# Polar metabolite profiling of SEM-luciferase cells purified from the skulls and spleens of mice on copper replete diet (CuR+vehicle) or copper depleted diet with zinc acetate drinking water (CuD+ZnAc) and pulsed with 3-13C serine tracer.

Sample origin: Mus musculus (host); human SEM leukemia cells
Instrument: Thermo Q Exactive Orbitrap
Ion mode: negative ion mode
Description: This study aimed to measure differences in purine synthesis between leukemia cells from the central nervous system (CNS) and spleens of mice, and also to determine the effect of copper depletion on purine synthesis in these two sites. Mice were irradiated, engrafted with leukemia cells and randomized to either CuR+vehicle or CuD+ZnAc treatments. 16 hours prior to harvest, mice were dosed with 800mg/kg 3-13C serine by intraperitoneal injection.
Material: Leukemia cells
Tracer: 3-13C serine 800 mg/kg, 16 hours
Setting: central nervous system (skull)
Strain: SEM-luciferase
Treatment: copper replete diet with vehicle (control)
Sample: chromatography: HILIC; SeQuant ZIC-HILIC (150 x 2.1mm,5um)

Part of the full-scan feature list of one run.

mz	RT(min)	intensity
249.062	11.10	2.2e5
570.999	11.10	2.2e5
295.068	11.10	2.1e5
146.018	11.10	1.9e5
241.036	11.10	1.9e5
221.155	11.10	1.7e5
189.504	11.10	1.6e5
380.987	11.10	1.5e5
241.218	11.10	1.4e5
407.064	11.10	1.3e5
127.999	11.10	1.2e5
166.023	11.10	1.2e5
199.978	11.10	1.1e5
322.045	11.12	5.0e5
158.010	11.12	2.3e5
505.065	11.12	2.2e5
365.038	11.14	6.6e5
219.969	11.14	4.1e5
100.004	11.14	1.7e5
371.011	11.14	1.7e5
391.090	11.14	1.4e5
185.083	11.14	1.4e5
202.036	11.14	1.3e5
228.161	11.14	1.3e5
286.920	11.16	1.4e6
205.036	11.16	6.2e5
257.031	11.16	3.6e5
394.993	11.16	1.7e5
113.000	11.16	1.7e5
198.955	11.16	1.5e5
213.079	11.16	1.4e5
110.991	11.18	1.9e6
232.010	11.18	1.9e5
389.986	11.18	1.7e5
124.017	11.18	1.7e5
279.037	11.20	8.6e5
390.983	11.20	6.6e5
441.071	11.20	3.0e5
427.075	11.20	1.6e5
380.051	11.20	1.5e5
315.043	11.20	1.2e5
167.005	11.20	1.2e5
144.976	11.20	1.1e5
313.005	11.22	3.1e6
305.052	11.22	8.9e5
393.050	11.22	8.8e5
312.009	11.22	8.1e5
154.051	11.22	2.7e5
259.023	11.22	2.5e5
392.054	11.22	2.5e5
200.003	11.22	1.9e5
163.077	11.22	1.9e5
113.036	11.22	1.7e5
181.026	11.22	1.4e5
240.052	11.22	1.4e5
362.086	11.22	1.3e5
196.026	11.22	1.2e5
426.043	11.22	1.1e5
193.036	11.23	6.1e5
175.018	11.23	3.7e5
140.981	11.23	3.0e5
327.181	11.23	1.9e5
104.035	11.23	1.4e5
215.020	11.23	1.3e5
125.900	11.23	1.2e5
116.007	11.23	9.9e4
101.025	11.25	3.5e6
427.055	11.25	1.2e6
100.988	11.25	5.8e5
236.024	11.25	4.2e5
270.993	11.25	3.1e5
283.068	11.25	2.9e5
485.061	11.25	2.6e5
362.994	11.25	1.6e5
349.043	11.25	1.6e5
130.015	11.25	1.6e5
155.976	11.25	1.4e5
409.100	11.27	1.2e6
372.041	11.27	4.7e5
352.974	11.27	1.8e5
180.031	11.27	1.5e5
224.057	11.27	1.4e5
269.015	11.27	1.3e5
426.058	11.29	2.9e5
246.043	11.29	2.5e5
177.020	11.29	1.2e5
186.965	11.31	8.6e5
365.018	11.31	7.2e5
304.997	11.31	6.4e5
428.058	11.31	2.4e5
432.986	11.31	2.1e5
364.022	11.31	1.6e5
304.000	11.31	1.4e5
201.982	11.31	8.9e4
306.016	11.33	2.2e6
371.540	11.33	1.5e6
744.089	11.33	1.3e6
321.009	11.33	6.5e5
381.049	11.33	5.9e5
290.948	11.33	2.2e5
